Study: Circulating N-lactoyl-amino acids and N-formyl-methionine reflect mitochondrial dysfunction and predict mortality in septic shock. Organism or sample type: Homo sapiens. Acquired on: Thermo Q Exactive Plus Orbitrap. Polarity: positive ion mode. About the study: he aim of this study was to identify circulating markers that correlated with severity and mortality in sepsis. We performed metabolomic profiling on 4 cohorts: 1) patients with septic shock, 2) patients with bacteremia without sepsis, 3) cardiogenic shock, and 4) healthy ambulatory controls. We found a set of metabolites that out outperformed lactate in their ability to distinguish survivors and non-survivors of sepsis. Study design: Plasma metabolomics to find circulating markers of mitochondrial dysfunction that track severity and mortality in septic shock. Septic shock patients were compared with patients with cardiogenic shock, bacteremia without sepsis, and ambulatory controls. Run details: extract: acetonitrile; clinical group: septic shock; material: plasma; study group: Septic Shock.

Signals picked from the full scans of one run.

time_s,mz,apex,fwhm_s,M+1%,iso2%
226,403.248,9.0e4,5,-,-
226,361.166,8.8e4,8,-,-
226,269.190,8.8e4,5,-,-
226,297.221,7.7e4,5,-,-
226,102.066,7.6e4,8,-,-
226,393.223,7.4e4,9,-,-
226,135.080,6.2e4,37,-,-
226,146.980,5.0e4,37,-,-
226,123.055,4.5e4,34,-,-
226,307.165,4.4e4,14,-,-
227,254.220,4.1e5,7,-,-
227,286.140,2.9e5,8,-,-
227,85.028,2.7e5,8,-,-
227,466.316,2.6e5,10,30,-
227,430.295,1.6e5,8,-,-
227,256.224,1.5e5,6,-,-
227,153.127,1.4e5,6,-,-
227,230.102,1.4e5,5,-,-
227,448.305,1.1e5,9,-,-
227,187.096,9.6e4,8,-,-
227,454.316,9.2e4,6,-,-
227,287.200,8.0e4,5,-,-
229,150.113,5.9e5,6,-,-
229,175.075,5.3e5,5,-,-
229,147.080,3.2e5,5,-,-
229,293.098,2.6e5,9,17,-
229,364.196,2.6e5,7,-,-
229,252.125,1.7e5,9,-,-
229,135.117,1.2e5,7,-,-
229,239.091,1.0e5,6,-,-
229,107.086,9.9e4,11,-,-
229,347.170,9.8e4,5,-,-
229,311.149,9.1e4,7,-,-
229,221.081,7.6e4,5,-,-
229,256.118,6.8e4,7,-,-
229,95.086,5.4e4,24,-,-
229,237.148,5.1e4,6,-,-
229,173.096,4.9e4,5,-,-
230,244.066,4.7e5,7,-,-
230,189.069,3.2e5,9,-,-
